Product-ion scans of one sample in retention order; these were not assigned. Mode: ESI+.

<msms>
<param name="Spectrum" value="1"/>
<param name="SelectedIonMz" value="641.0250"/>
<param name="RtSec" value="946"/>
<mass>602.024 425.779 520.675 365.135 532.735 352.933 497.986 312.178 486.554 202.125 512.769 516.168 637.981 356.997</mass>
<rel_int>999 341 338 331 331 323 302 298 298 295 291 291 291 280</rel_int>
</msms>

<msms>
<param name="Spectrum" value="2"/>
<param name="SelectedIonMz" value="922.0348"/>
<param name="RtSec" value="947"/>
<mass>644.023 703.168 265.932 551.747 622.019 577.825 305.136 776.475 870.166 806.877 714.798 766.671 566.970 636.698</mass>
<rel_int>999 748 592 568 563 521 509 497 497 490 431 419 413 413</rel_int>
</msms>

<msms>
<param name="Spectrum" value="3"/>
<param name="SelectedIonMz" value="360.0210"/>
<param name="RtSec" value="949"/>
<mass>163.074 105.033 164.078 106.040 149.056 297.993</mass>
<rel_int>999 477 218 78 54 42</rel_int>
</msms>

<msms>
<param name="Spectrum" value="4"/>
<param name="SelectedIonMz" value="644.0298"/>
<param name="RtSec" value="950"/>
<mass>149.060 602.043 365.136 601.992 197.006 412.959 377.337 411.851 196.971 264.975 514.757 356.930 202.042 579.798</mass>
<rel_int>999 540 414 310 228 213 210 203 188 181 176 174 165 163</rel_int>
</msms>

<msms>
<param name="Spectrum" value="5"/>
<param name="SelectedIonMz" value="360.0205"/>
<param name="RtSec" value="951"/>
<mass>163.075 105.032 149.060 164.080 106.035 329.840</mass>
<rel_int>999 202 177 116 49 40</rel_int>
</msms>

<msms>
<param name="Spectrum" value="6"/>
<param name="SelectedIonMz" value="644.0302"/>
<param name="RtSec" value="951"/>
<mass>602.024 149.059 225.060 470.788 488.969 364.969 337.099 359.897 480.799 418.093 356.840 334.095 509.894 511.784</mass>
<rel_int>999 668 243 231 217 210 208 199 194 192 185 183 180 178</rel_int>
</msms>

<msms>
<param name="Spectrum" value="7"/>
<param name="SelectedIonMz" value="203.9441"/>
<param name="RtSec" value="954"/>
<mass>185.925 167.917 168.924 149.904 105.036 160.994 186.930 166.943 201.954 150.932 97.938 150.912 201.876 184.955</mass>
<rel_int>999 469 436 338 275 244 242 214 198 145 132 132 124 120</rel_int>
</msms>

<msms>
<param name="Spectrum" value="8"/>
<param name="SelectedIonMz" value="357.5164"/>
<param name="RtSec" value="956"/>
<mass>163.075 105.034 149.058 329.337 319.001 293.156 290.875 221.934 271.076 321.886 314.201 336.995 150.967 305.182</mass>
<rel_int>999 306 284 75 62 62 61 58 56 56 54 54 53 53</rel_int>
</msms>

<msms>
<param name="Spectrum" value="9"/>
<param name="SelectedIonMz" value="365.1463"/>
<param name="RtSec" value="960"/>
<mass>243.104 139.074 272.888 128.963 140.000 164.073 257.790 288.900 250.951 337.893 259.873 231.041 191.003 247.025</mass>
<rel_int>999 682 682 614 554 533 533 513 500 493 486 479 472 459</rel_int>
</msms>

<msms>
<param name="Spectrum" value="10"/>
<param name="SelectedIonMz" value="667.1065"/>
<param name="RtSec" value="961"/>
<mass>622.030 623.032 540.009</mass>
<rel_int>999 122 111</rel_int>
</msms>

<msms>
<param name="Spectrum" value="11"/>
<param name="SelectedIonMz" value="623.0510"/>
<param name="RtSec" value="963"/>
<mass>540.006 477.989 558.016 393.971 475.994 455.987 413.977 415.973 541.010 331.954 351.959 289.944 457.986 287.946</mass>
<rel_int>999 388 353 260 226 198 153 152 137 122 97 87 74 58</rel_int>
</msms>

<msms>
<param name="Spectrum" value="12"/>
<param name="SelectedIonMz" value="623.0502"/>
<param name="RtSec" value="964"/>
<mass>540.006 477.990 558.017 475.994 393.971 455.989 413.976 331.956 415.975 541.009 351.960 289.942 457.986 395.967</mass>
<rel_int>999 394 295 222 220 193 150 133 130 113 91 83 76 50</rel_int>
</msms>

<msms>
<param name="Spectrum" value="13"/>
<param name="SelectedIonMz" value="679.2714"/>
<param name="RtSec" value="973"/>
<mass>365.136 337.101 366.146 622.019 338.119 243.094 105.033 557.896 619.955 567.802</mass>
<rel_int>999 490 226 112 65 52 50 47 45 41</rel_int>
</msms>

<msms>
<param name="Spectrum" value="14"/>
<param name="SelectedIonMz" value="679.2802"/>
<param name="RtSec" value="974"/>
<mass>365.134 337.101 366.137 622.021 367.159 540.012 410.888 338.105 507.811 586.689 517.671 334.172 343.923 365.798</mass>
<rel_int>999 605 263 71 66 65 53 51 47 46 45 45 43 42</rel_int>
</msms>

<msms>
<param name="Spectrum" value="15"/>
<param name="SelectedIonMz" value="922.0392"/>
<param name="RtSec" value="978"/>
<mass>622.024 337.101 540.659 793.272 741.718 497.867 796.893 831.820 195.090 636.737 622.102 793.994 587.632 811.549</mass>
<rel_int>999 954 429 397 392 383 374 360 342 342 315 315 310 306</rel_int>
</msms>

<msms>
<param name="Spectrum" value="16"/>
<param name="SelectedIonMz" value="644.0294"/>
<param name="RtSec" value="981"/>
<mass>149.059 602.025 541.993 123.997 366.985 360.777 141.063 455.972 598.903 507.785 412.853 487.801 222.945 470.729</mass>
<rel_int>999 569 370 322 313 277 244 244 239 230 227 227 218 218</rel_int>
</msms>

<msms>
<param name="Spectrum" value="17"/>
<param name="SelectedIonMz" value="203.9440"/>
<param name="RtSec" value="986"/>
<mass>203.941 167.916 185.930 168.924 149.911 150.914 201.945 177.919 168.997 166.945 151.911 155.979 184.905 134.963</mass>
<rel_int>999 331 283 250 180 143 114 84 76 71 67 65 60 55</rel_int>
</msms>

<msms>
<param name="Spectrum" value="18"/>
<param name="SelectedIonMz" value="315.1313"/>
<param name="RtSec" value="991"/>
<mass>149.059 105.034 150.063</mass>
<rel_int>999 500 120</rel_int>
</msms>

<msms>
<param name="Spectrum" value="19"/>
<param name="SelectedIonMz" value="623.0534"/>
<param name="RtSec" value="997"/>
<mass>540.007 477.990 558.018 475.995 393.972 455.989 415.973 413.978 331.955 541.010 351.961 289.943 353.956 478.988</mass>
<rel_int>999 439 324 275 241 225 169 158 120 105 86 78 65 53</rel_int>
</msms>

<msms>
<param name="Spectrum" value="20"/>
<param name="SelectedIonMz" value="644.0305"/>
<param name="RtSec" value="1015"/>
<mass>149.058 267.050 257.009 298.981 581.991 426.373 332.149 389.097 601.763 547.763 508.884 564.686 282.118 274.931</mass>
<rel_int>999 462 379 359 352 341 299 299 299 291 276 265 261 257</rel_int>
</msms>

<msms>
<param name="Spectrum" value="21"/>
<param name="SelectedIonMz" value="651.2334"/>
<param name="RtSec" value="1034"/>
<mass>337.105 622.038 338.110 602.027 339.117 333.800 475.901 480.772</mass>
<rel_int>999 142 141 57 46 44 41 41</rel_int>
</msms>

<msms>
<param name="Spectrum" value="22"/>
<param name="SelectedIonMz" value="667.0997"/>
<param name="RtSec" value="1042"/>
<mass>622.029 540.002 623.028</mass>
<rel_int>999 131 109</rel_int>
</msms>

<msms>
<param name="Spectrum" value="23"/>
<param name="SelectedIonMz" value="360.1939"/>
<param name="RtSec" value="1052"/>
<mass>163.076 105.033 106.038 212.947 173.008 257.978 143.082 162.998 164.079 311.071 292.858 331.216 330.245 232.068</mass>
<rel_int>999 841 182 130 85 82 77 70 70 69 67 62 55 54</rel_int>
</msms>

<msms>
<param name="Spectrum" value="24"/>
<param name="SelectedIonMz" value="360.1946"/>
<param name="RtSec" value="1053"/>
<mass>105.034 163.076 164.078 149.057 106.040 107.042 193.066 197.989 191.178 202.954 265.081 315.886 221.855 331.217</mass>
<rel_int>999 782 145 131 72 68 58 57 53 46 45 45 45 42</rel_int>
</msms>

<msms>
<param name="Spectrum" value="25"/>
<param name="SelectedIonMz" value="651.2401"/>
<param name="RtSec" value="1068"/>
<mass>337.104 338.111 622.021 181.911 563.144 542.762 630.126 472.913 376.216 476.982</mass>
<rel_int>999 151 146 64 63 58 52 42 41 41</rel_int>
</msms>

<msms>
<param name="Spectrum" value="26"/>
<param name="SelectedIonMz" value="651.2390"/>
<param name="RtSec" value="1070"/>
<mass>337.105 622.025 338.105 337.012 339.104 355.864 335.854 350.824 454.794 337.059 623.062 424.741</mass>
<rel_int>999 260 238 68 67 65 51 45 45 44 43 42</rel_int>
</msms>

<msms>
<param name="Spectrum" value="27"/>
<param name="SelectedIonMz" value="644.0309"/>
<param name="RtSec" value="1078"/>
<mass>149.061 304.843 224.102 233.043 340.200 543.705 477.957 626.717 431.938 549.238 359.022 519.998 563.791</mass>
<rel_int>999 357 323 305 281 275 251 247 244 240 233 227 227</rel_int>
</msms>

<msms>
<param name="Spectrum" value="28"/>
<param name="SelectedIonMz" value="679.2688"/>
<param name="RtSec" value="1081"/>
<mass>365.137 337.106 338.107 622.029 366.145 143.079 169.088 300.886 235.073 439.845 484.877 430.003 475.736 602.043</mass>
<rel_int>999 304 107 102 74 60 53 53 50 50 47 47 47 45</rel_int>
</msms>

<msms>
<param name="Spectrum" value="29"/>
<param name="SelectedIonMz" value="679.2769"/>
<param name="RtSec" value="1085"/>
<mass>365.135 337.103 366.140 338.105 339.128 622.026 365.290 569.079 226.989</mass>
<rel_int>999 536 241 119 53 52 49 41 40</rel_int>
</msms>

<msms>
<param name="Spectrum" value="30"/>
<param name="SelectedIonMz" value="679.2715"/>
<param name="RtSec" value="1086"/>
<mass>365.138 337.103 366.142 367.151 622.018 202.130 369.159 500.457 338.101 117.070 465.011 143.122 312.781 156.068</mass>
<rel_int>999 501 208 92 71 56 53 51 51 49 43 42 41 40</rel_int>
</msms>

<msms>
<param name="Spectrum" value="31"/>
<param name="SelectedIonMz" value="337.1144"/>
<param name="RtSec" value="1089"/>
<mass>229.001 256.995 263.030 291.206 248.008 224.127 198.118 290.947 149.056 238.982 247.082 233.068 229.903 291.062</mass>
<rel_int>999 953 953 730 676 607 599 599 592 592 584 545 530 530</rel_int>
</msms>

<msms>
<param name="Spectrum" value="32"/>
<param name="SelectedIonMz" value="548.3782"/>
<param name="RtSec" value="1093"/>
<mass>337.104 233.079 338.104 133.095 210.155 338.041 383.955 395.749 235.091 350.065 399.274 255.077 494.043 112.081</mass>
<rel_int>999 180 157 87 87 83 78 78 74 73 73 72 72 72</rel_int>
</msms>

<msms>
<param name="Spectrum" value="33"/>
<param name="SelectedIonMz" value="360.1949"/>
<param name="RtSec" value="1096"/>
<mass>105.033 163.075 149.060 164.078 104.946 197.090 149.012 171.092 135.852 328.908 164.142 308.984 181.050 191.002</mass>
<rel_int>999 935 151 128 92 74 67 66 59 58 56 56 52 49</rel_int>
</msms>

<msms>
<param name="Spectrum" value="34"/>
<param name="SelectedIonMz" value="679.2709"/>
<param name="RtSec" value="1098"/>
<mass>365.135 337.105 366.139 622.026 367.159</mass>
<rel_int>999 471 212 68 52</rel_int>
</msms>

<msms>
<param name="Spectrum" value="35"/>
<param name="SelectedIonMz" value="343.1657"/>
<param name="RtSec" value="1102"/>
<mass>105.035 163.073 139.107 106.036 164.075 252.265 121.093 156.106 306.307 181.043 198.997 199.098 113.075 248.992</mass>
<rel_int>999 484 132 125 91 82 74 73 73 71 65 63 61 57</rel_int>
</msms>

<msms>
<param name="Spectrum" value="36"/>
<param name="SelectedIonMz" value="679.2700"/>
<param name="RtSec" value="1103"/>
<mass>365.135 337.104 366.140 338.107 367.139</mass>
<rel_int>999 571 324 87 50</rel_int>
</msms>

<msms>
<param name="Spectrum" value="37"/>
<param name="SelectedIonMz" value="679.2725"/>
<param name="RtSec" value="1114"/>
<mass>365.133 337.100 366.144 253.142 133.091 338.112 209.112</mass>
<rel_int>999 405 181 51 51 43 41</rel_int>
</msms>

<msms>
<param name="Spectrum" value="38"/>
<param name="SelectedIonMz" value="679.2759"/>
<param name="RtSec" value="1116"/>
<mass>365.138 337.106 366.138 338.112</mass>
<rel_int>999 559 184 85</rel_int>
</msms>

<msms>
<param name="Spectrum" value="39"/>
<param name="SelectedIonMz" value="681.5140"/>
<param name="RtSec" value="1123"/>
<mass>365.136 337.105 366.139 133.085 177.116 221.136 199.128 175.088 622.045 124.078 342.342</mass>
<rel_int>999 595 169 163 137 71 69 53 48 41 41</rel_int>
</msms>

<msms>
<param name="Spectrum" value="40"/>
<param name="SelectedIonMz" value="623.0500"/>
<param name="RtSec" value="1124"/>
<mass>540.006 477.990 558.017 393.971 475.991 455.988 331.953 413.976 415.971 541.006 351.958 457.983 309.953 478.985</mass>
<rel_int>999 487 380 233 227 197 156 138 131 110 86 73 57 55</rel_int>
</msms>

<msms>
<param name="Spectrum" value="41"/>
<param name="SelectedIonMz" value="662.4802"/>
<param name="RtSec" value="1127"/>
<mass>133.086 177.113 221.140 337.102 146.092 283.171 188.102 166.095 155.101 124.080 309.195 144.075 385.367 265.169</mass>
<rel_int>999 479 460 284 275 251 241 207 205 189 166 162 137 127</rel_int>
</msms>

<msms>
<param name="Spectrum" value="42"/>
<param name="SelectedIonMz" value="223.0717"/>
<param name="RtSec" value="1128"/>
<mass>209.014 112.109 208.031 206.126 165.022 166.025 194.995 164.125 182.083 191.001 135.051 207.038</mass>
<rel_int>999 789 789 745 701 692 666 657 648 639 631 614</rel_int>
</msms>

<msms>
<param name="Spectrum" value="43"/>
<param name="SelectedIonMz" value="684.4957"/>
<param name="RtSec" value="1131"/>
<mass>177.112 133.085 221.137 283.176 188.101 166.091 144.074 365.130 309.191 219.119 337.106 253.287 342.350 117.091</mass>
<rel_int>999 766 292 276 173 164 141 136 128 128 127 126 121 120</rel_int>
</msms>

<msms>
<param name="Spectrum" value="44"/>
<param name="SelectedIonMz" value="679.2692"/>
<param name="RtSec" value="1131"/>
<mass>365.137 337.107 366.138 133.086 177.112 184.071 338.108 341.344 111.076 199.123 141.164 364.181 367.138 195.101</mass>
<rel_int>999 569 301 297 124 107 75 73 67 67 61 60 59 56</rel_int>
</msms>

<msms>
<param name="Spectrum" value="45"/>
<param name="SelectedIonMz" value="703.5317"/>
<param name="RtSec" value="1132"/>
<mass>133.085 177.112 221.136 134.090 199.127 265.170 188.103 297.311 283.174 341.349 175.097 164.111 166.090 333.185</mass>
<rel_int>999 699 428 262 244 172 162 156 154 140 117 102 99 99</rel_int>
</msms>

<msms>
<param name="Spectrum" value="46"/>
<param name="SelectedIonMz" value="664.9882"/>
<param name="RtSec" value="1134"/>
<mass>133.085 365.134 622.024 337.104 177.108 283.178 351.216 188.106 210.117 221.138 623.026 663.367 377.203 338.111</mass>
<rel_int>999 670 605 557 535 483 411 401 344 325 314 310 285 283</rel_int>
</msms>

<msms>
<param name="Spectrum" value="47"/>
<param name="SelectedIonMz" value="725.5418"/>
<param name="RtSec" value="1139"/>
<mass>133.085 177.112 221.138 188.104 144.078 377.215 341.343 166.088 155.102 239.143 199.122 232.132 385.373 134.088</mass>
<rel_int>999 819 434 229 194 166 136 135 118 118 111 111 105 103</rel_int>
</msms>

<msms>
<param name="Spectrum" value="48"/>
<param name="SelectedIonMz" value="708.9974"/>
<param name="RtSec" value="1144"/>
<mass>133.087 365.136 177.113 528.420 188.102 705.982 421.240 144.077 377.213 283.175 254.145 221.136 333.198 706.493</mass>
<rel_int>999 847 684 471 376 360 344 319 315 302 249 243 231 191</rel_int>
</msms>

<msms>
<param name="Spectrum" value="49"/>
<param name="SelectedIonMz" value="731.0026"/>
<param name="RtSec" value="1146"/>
<mass>133.087 177.111 188.103 166.089 144.075 210.118 728.508 377.218 727.991 333.184 421.239 283.178 729.001 232.132</mass>
<rel_int>999 759 593 429 392 344 340 329 324 297 290 269 164 159</rel_int>
</msms>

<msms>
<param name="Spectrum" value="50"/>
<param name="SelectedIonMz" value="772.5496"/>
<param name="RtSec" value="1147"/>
<mass>133.085 177.111 283.175 337.107 221.135 210.118 254.142 188.107 199.126 155.092 769.542 265.165 183.210 377.213</mass>
<rel_int>999 575 236 228 225 202 166 161 153 136 134 126 118 106</rel_int>
</msms>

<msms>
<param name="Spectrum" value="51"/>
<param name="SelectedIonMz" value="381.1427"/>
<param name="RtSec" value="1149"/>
<mass>336.226 234.116 279.169 292.185 337.228 291.164 133.101 250.145 205.132 180.106 305.166 159.119 236.121 347.259</mass>
<rel_int>999 760 493 429 422 395 266 244 242 237 210 205 205 202</rel_int>
</msms>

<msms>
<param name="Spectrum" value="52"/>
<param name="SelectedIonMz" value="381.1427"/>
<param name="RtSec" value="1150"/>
<mass>291.175 336.227 337.228 234.117 159.109 307.203 115.077 274.160 292.173 187.079 180.103 182.111 235.088 233.161</mass>
<rel_int>999 979 473 460 367 254 239 234 230 225 223 212 197 192</rel_int>
</msms>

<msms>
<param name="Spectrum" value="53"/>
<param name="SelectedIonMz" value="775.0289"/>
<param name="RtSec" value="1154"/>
<mass>177.114 188.104 166.090 772.523 772.023 133.087 221.139 144.076 232.126 773.524 210.116 377.214 596.529 773.028</mass>
<rel_int>999 836 749 677 600 593 509 476 456 406 374 373 360 302</rel_int>
</msms>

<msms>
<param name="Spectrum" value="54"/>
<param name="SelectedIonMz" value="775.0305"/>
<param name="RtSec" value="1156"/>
<mass>772.020 177.113 133.084 772.523 188.103 166.089 377.215 773.037 144.075 210.115 283.174 596.521 117.092 385.368</mass>
<rel_int>999 976 899 883 839 653 550 521 420 384 318 316 310 300</rel_int>
</msms>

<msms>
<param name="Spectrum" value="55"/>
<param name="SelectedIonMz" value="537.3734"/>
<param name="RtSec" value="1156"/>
<mass>177.112 133.086 144.078 188.104 282.278 221.142 283.177 333.186 377.215 525.289 289.163 375.196 419.227 337.108</mass>
<rel_int>999 992 637 596 583 567 524 474 432 419 404 377 322 312</rel_int>
</msms>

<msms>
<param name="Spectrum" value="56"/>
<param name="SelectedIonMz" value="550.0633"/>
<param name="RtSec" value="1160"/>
<mass>133.085 177.113 166.089 377.211 221.136 188.105 283.175 421.241 525.289 393.209 463.252 547.488 210.116 419.223</mass>
<rel_int>999 704 329 304 263 226 211 210 148 138 136 129 126 125</rel_int>
</msms>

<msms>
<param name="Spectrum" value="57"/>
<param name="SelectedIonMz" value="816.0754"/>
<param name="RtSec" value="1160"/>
<mass>133.085 177.112 813.571 188.103 210.118 221.139 341.342 166.092 814.079 385.369 199.126 232.128 155.100 254.143</mass>
<rel_int>999 784 362 358 304 269 212 201 159 158 146 129 128 124</rel_int>
</msms>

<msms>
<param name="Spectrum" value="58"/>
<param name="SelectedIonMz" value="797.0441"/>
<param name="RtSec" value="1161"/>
<mass>133.086 794.543 177.110 144.077 794.038 188.102 166.090 795.046 210.118 221.137 377.217 795.543 421.244 341.343</mass>
<rel_int>999 847 753 739 591 562 467 467 426 371 367 313 288 283</rel_int>
</msms>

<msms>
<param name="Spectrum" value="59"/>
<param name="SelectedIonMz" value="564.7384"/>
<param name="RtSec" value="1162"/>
<mass>133.086 177.110 369.349 377.210 221.139 144.077 188.102 421.240 310.310 333.188 282.276 283.284 175.099 283.176</mass>
<rel_int>999 956 512 390 381 362 342 292 290 282 275 195 193 193</rel_int>
</msms>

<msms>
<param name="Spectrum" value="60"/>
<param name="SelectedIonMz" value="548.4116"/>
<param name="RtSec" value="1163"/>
<mass>133.086 177.112 166.092 221.138 188.104 546.486 144.079 421.234 377.213 375.192 283.174 333.190 134.088 289.167</mass>
<rel_int>999 630 371 347 306 288 234 223 205 187 167 160 155 147</rel_int>
</msms>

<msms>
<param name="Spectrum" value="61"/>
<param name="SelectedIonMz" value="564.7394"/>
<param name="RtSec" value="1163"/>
<mass>177.112 133.085 369.354 377.211 166.088 283.176 221.136 310.312 333.190 188.103 144.076 421.241 210.115 175.094</mass>
<rel_int>999 737 377 312 297 274 261 244 239 235 219 201 180 159</rel_int>
</msms>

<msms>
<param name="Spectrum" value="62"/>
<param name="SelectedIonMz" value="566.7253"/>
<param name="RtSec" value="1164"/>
<mass>177.112 133.086 333.186 166.090 377.216 188.102 525.289 144.079 283.173 421.242 369.347 221.138 282.278 471.330</mass>
<rel_int>999 846 503 477 380 353 342 322 297 276 262 259 232 166</rel_int>
</msms>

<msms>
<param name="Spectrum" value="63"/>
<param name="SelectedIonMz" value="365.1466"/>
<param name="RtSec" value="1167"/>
<mass>243.098 223.125 363.174 238.114 99.039 339.241 123.044 307.234 329.254 168.114 350.168 131.006 217.095 325.193</mass>
<rel_int>999 445 427 366 303 288 263 245 242 239 239 230 230 227</rel_int>
</msms>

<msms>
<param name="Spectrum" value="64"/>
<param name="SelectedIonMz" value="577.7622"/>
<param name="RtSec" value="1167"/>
<mass>133.086 177.112 377.212 221.139 283.175 421.237 188.106 327.203 239.151 333.191 144.078 254.141 166.094 525.290</mass>
<rel_int>999 706 274 263 188 187 171 120 114 109 108 104 98 96</rel_int>
</msms>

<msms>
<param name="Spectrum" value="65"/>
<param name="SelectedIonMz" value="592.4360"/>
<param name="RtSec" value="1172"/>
<mass>133.086 177.112 221.136 283.173 166.091 144.078 333.189 421.239 102.067 188.103 377.212 419.226 175.095 239.150</mass>
<rel_int>999 865 553 368 259 234 224 221 219 211 195 146 145 140</rel_int>
</msms>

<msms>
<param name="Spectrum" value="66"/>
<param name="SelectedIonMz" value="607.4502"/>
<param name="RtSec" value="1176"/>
<mass>133.086 177.112 166.090 188.104 221.138 283.175 144.076 377.218 232.131 178.113 421.236 333.192 175.101 569.317</mass>
<rel_int>999 669 452 350 318 301 264 255 242 196 182 146 133 126</rel_int>
</msms>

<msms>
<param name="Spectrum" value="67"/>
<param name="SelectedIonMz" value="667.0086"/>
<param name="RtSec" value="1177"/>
<mass>173.153 231.195 117.089 115.113 233.178 429.278 311.223 289.239 665.336 387.271 175.130 174.157 115.078 612.068</mass>
<rel_int>999 355 348 313 222 221 203 178 178 178 177 162 149 140</rel_int>
</msms>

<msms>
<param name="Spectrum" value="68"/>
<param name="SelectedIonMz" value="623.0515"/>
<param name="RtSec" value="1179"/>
<mass>540.005 477.990 558.020 455.984 475.992 413.977 415.969 393.968 541.008 133.085 177.110 289.943 331.953 457.989</mass>
<rel_int>999 467 333 234 215 200 198 190 171 160 152 146 146 112</rel_int>
</msms>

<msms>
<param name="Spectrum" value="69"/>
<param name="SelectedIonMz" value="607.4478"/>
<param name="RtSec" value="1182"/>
<mass>133.086 177.111 166.090 421.238 333.187 377.215 210.117 265.162 188.104 178.113 221.136 283.172 327.200 117.091</mass>
<rel_int>999 981 369 317 293 251 228 224 199 186 184 161 149 140</rel_int>
</msms>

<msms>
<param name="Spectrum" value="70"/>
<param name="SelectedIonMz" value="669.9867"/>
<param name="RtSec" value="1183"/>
<mass>173.153 214.154 429.276 231.197 115.111 117.092 371.236 487.331 185.130 311.218 313.201 243.174 289.242 612.724</mass>
<rel_int>999 217 214 206 159 151 135 115 111 96 93 92 84 81</rel_int>
</msms>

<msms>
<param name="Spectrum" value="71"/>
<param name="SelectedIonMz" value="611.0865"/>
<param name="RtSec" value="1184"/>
<mass>133.085 177.110 377.212 421.239 333.193 188.103 166.091 199.093 221.137 144.076 102.069 97.101 210.113 175.097</mass>
<rel_int>999 545 530 421 371 362 300 277 274 200 182 173 166 165</rel_int>
</msms>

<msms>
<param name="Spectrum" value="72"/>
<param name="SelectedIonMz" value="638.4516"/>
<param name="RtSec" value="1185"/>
<mass>133.086 177.112 188.104 377.216 421.247 144.078 337.108 221.139 254.142 166.089 283.176 327.201 210.115 333.184</mass>
<rel_int>999 811 514 459 310 292 271 269 268 264 247 188 168 162</rel_int>
</msms>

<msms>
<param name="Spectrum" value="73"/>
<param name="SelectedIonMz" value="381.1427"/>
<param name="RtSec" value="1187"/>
<mass>291.168 336.227 225.158 112.078 234.112 337.227 263.173 126.090 236.128 168.097 261.155 293.185 322.217 235.119</mass>
<rel_int>999 916 427 400 329 291 267 193 133 125 110 107 106 99</rel_int>
</msms>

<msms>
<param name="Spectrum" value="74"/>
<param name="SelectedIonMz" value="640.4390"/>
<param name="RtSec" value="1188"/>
<mass>133.086 177.112 188.102 232.127 421.242 377.214 210.114 144.076 283.178 221.138 333.188 166.090 178.116 419.229</mass>
<rel_int>999 664 540 420 397 373 349 347 347 287 233 225 223 192</rel_int>
</msms>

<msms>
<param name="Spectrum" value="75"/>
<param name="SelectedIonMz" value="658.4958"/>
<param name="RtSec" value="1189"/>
<mass>656.412 656.071 173.153 656.746 429.283 231.194 117.091 233.173 175.136 177.109 658.503 641.732 369.260 603.312</mass>
<rel_int>999 804 713 457 154 143 136 132 128 118 117 108 97 86</rel_int>
</msms>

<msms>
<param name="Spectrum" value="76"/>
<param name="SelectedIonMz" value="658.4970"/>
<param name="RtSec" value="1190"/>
<mass>656.411 656.078 656.748 173.151 231.192 117.092 115.110 641.743 377.219 151.069 233.172 214.149 166.089 641.414</mass>
<rel_int>999 607 457 367 95 82 70 55 54 47 46 45 44 43</rel_int>
</msms>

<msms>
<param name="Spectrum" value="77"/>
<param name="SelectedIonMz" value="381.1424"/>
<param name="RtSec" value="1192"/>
<mass>336.228 291.167 234.113 337.227 180.100 225.160 293.183 279.167 178.085 292.174 206.118 157.135 322.207 265.155</mass>
<rel_int>999 909 632 242 233 203 184 174 173 163 160 157 148 135</rel_int>
</msms>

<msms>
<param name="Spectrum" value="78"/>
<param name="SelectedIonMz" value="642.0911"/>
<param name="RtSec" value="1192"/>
<mass>177.112 188.104 133.087 210.114 377.213 144.074 166.090 375.199 333.183 221.138 421.242 283.177 199.094 397.214</mass>
<rel_int>999 776 544 451 428 408 392 321 232 219 217 188 170 170</rel_int>
</msms>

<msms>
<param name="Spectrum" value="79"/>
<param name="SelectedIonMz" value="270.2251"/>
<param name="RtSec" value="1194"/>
<mass>225.159 168.104 167.118 226.143 207.149 140.105 224.123 230.142 179.117 119.062 168.148 107.082 126.093 213.111</mass>
<rel_int>999 388 175 148 133 105 101 66 56 51 50 48 47 42</rel_int>
</msms>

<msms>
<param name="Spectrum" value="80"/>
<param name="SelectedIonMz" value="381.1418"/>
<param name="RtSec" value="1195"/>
<mass>291.168 336.232 234.111 337.233 182.118 292.175 180.098 126.089 161.136 279.165 236.130 120.058 112.077 164.101</mass>
<rel_int>999 738 673 299 226 211 202 172 168 168 129 125 124 123</rel_int>
</msms>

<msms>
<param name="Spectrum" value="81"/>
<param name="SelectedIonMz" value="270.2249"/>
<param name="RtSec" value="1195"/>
<mass>225.160 226.145 168.105 207.145 167.115 141.112 150.096 140.105 98.064 187.045 268.202 196.090 97.074 171.091</mass>
<rel_int>999 332 275 262 250 217 92 85 70 65 61 60 60 59</rel_int>
</msms>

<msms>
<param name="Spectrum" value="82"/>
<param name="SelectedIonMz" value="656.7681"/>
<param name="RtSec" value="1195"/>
<mass>133.087 166.092 585.408 188.100 586.418 144.078 177.112 210.117 254.142 421.242 377.213 337.101 333.189 117.089</mass>
<rel_int>999 961 935 688 658 592 539 501 463 458 430 427 333 232</rel_int>
</msms>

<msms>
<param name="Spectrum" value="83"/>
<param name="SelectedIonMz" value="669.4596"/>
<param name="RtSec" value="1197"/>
<mass>669.468 133.086 188.105 166.089 283.175 232.132 421.243 221.142 177.108 254.142 210.118 377.208 331.170 333.183</mass>
<rel_int>999 801 584 369 294 275 271 268 262 230 226 209 180 179</rel_int>
</msms>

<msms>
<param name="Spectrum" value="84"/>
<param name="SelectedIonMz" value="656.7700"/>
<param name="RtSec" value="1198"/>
<mass>585.404 177.114 586.413 144.077 210.117 166.092 133.084 221.137 375.202 333.197 587.406 283.179 117.090 421.243</mass>
<rel_int>999 984 947 559 550 544 537 459 450 442 432 426 424 403</rel_int>
</msms>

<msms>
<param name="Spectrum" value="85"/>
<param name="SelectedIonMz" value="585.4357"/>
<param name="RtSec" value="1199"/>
<mass>583.269 582.350 337.105 583.380 383.355 275.130 159.001 391.227 582.696 126.055 473.361 518.374 223.062 282.272</mass>
<rel_int>999 562 522 503 450 395 388 375 358 355 349 339 326 322</rel_int>
</msms>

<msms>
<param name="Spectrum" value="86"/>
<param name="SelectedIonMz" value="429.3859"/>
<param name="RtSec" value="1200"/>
<mass>411.363 427.296 157.100 298.167 175.111 185.131 393.352 161.133 159.116 187.149 239.180 412.364 382.233 173.133</mass>
<rel_int>999 706 367 347 338 332 283 268 261 255 234 229 221 213</rel_int>
</msms>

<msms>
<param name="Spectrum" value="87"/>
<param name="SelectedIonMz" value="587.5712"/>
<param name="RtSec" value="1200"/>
<mass>585.416 209.075 319.227 533.393 181.082 337.104 373.192 284.108 323.151 246.932 317.205 207.137 261.154 197.975</mass>
<rel_int>999 138 109 108 100 98 98 92 90 86 85 83 83 82</rel_int>
</msms>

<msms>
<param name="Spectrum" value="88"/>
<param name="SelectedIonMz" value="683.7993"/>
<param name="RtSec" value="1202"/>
<mass>177.112 232.128 133.085 681.268 188.101 210.112 175.095 173.151 377.215 166.086 221.137 365.132 144.077 199.097</mass>
<rel_int>999 847 770 594 555 548 504 474 457 431 364 335 329 303</rel_int>
</msms>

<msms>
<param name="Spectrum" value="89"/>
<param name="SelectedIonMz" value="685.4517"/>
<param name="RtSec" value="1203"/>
<mass>188.104 166.089 177.112 133.085 210.117 144.077 173.152 378.224 615.429 358.273 232.129 421.237 289.157 363.916</mass>
<rel_int>999 955 810 797 657 534 531 320 296 276 257 254 249 240</rel_int>
</msms>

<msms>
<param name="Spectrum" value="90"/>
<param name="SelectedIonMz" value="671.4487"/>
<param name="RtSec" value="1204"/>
<mass>669.456 177.112 188.104 333.190 421.248 254.141 377.214 144.079 221.135 463.251 378.211 419.226 283.179 471.328</mass>
<rel_int>999 905 742 618 416 386 381 367 346 328 309 281 270 236</rel_int>
</msms>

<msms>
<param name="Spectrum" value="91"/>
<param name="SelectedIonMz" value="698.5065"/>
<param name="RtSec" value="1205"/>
<mass>173.154 585.420 231.195 226.951 185.138 696.505 188.101 465.278 232.132 133.084 210.115 115.113 166.088 446.318</mass>
<rel_int>999 764 709 532 439 427 336 323 320 305 300 298 297 293</rel_int>
</msms>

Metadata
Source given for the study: Colostethus panamansis
MS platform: maXis
Extract: ethyl acetate
Medium: R2A broth
Setting: ventral skin
Project: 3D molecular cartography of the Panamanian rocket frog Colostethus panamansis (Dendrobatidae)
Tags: Colostethus panamansis, 3D molecular cartography, skin-associated bacteria
